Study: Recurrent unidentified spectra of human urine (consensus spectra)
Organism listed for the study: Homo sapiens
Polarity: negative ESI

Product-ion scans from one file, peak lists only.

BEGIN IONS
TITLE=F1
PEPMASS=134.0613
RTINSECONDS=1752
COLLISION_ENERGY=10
134.0610 100
END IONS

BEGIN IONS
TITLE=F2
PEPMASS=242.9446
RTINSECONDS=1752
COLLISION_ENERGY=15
146.9611 9
174.9561 100
END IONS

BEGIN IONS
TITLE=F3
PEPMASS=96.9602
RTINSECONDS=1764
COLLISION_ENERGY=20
78.9589 8
79.9572 2
96.9600 100
END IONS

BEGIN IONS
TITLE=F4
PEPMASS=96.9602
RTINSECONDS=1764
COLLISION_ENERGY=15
78.9589 7
96.9600 100
END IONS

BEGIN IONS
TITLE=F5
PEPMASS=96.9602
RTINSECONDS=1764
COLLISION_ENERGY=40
78.9589 20
79.9572 100
96.9600 91
END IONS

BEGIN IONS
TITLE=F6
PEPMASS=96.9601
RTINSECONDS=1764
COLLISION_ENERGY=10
78.9589 3
96.9599 100
END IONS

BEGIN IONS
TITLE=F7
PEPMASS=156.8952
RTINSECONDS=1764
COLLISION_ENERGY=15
89.0241 1
95.0501 1
113.0606 4
128.9004 4
156.8947 100
END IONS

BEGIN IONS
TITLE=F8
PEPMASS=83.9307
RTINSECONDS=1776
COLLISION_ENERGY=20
83.0248 7
83.9305 100
END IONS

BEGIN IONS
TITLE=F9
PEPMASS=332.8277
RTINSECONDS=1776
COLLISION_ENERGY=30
112.9844 3
142.9266 7
144.9221 11
146.9601 3
160.9171 3
162.8779 30
172.8623 3
174.9552 12
178.8725 5
196.8839 7
216.8524 6
232.8471 5
234.8628 100
235.8642 5
249.9101 4
250.8579 11
278.8529 3
288.8373 6
END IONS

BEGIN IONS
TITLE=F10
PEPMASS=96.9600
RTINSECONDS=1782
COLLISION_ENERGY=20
78.9588 7
79.9571 1
96.9598 100
END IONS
